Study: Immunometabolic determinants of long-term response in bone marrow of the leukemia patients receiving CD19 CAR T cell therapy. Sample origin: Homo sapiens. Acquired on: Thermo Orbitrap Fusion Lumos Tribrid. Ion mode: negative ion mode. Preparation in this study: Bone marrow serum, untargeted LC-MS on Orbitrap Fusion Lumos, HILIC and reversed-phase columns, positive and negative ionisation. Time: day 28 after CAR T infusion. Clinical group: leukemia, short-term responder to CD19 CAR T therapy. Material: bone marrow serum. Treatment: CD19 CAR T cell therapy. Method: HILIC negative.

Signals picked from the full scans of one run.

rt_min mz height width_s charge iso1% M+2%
10.67 112.986 5.4e6 7 - - -
10.73 112.986 5.2e6 5 - - -
10.81 112.986 5.1e6 6 - - -
10.85 89.024 5.2e6 8 - - -
10.93 89.025 4.9e6 2 - - -
10.94 112.986 5.1e6 6 - - -
11.07 112.986 5.3e6 10 - - -
11.11 89.024 5.4e6 6 - - -
11.23 89.025 5.0e6 2 - - -
11.27 89.024 5.2e6 6 - - -
11.29 112.986 5.7e6 4 - - -
11.37 89.024 5.3e6 7 - - -
11.46 89.024 5.1e6 2 - - -
11.52 89.024 5.4e6 9 - - -
11.61 89.024 5.4e6 12 1 4 -
11.64 112.986 6.6e6 24 - - -
11.75 112.986 7.0e6 10 - - -
11.86 89.024 5.3e6 9 - - -
11.95 89.024 5.1e6 9 - - -
12.12 112.986 6.6e6 3 - - -
12.13 89.024 5.4e6 51 - - -
12.19 112.986 6.2e6 2 - - -
12.21 112.986 6.9e6 2 - - -
12.32 112.986 6.2e6 2 - - -
12.53 112.986 6.0e6 2 - - -
12.61 112.986 5.9e6 2 - - -
12.88 116.928 1.8e6 27 - - -
12.89 112.986 6.5e6 10 - - -
12.90 89.024 4.1e6 7 - - -
12.96 116.929 1.8e6 2 - - -
12.97 116.928 1.8e6 7 - - -
13.04 112.986 6.1e6 2 - - -
13.04 89.024 3.8e6 4 - - -
13.05 112.986 6.6e6 13 - - -
13.08 89.024 3.7e6 8 - - -
13.13 116.928 1.9e6 11 - - -
13.17 89.025 3.3e6 2 - - -
13.25 89.024 3.8e6 15 - - -
13.38 112.986 6.4e6 2 - - -
13.44 112.986 6.6e6 5 - - -
13.46 89.024 3.5e6 7 - - -
13.46 116.928 1.9e6 23 - - -
13.46 172.958 1.7e6 147 - - -
13.57 116.928 1.7e6 31 - - -
13.61 89.024 3.5e6 7 - - -
13.68 89.024 3.2e6 6 - - -
13.69 232.925 2.0e6 126 - - -
13.75 112.986 6.8e6 2 - - -
13.83 112.986 7.0e6 2 - - -
13.86 89.024 3.4e6 13 - - -
13.97 112.986 6.8e6 2 - - -
14.05 89.024 3.3e6 6 - - -
14.07 89.025 3.1e6 2 - - -
14.09 116.928 1.6e6 6 - - -
14.17 89.024 3.2e6 8 - - -
14.27 116.929 1.6e6 2 - - -
14.32 116.928 1.6e6 10 - - -
14.36 116.928 1.6e6 5 - - -
14.41 255.233 3.1e6 187 - - -
14.44 89.024 3.2e6 9 - - -
14.52 89.024 3.2e6 6 - - -
14.57 116.929 1.5e6 2 - - -
14.59 116.928 1.6e6 3 - - -
14.62 112.986 7.6e6 42 - - -
14.62 116.929 1.6e6 2 - - -
14.64 89.024 2.9e6 2 - - -
14.69 89.024 3.0e6 11 - - -
14.71 112.986 8.0e6 8 - - -
14.78 116.928 1.7e6 9 - - -
14.83 89.024 2.9e6 5 - - -
14.85 112.986 8.4e6 7 - - -
14.90 116.928 1.8e6 12 - - -
14.93 112.986 8.6e6 5 - - -
14.93 283.264 3.7e6 144 1 19 -
14.93 293.176 2.3e6 111 - - -
14.93 311.169 2.2e6 108 1 19 4
14.93 325.184 1.7e6 108 1 19 -
14.94 287.994 5.9e6 38 1 15 2
14.95 89.024 3.0e6 6 - - -
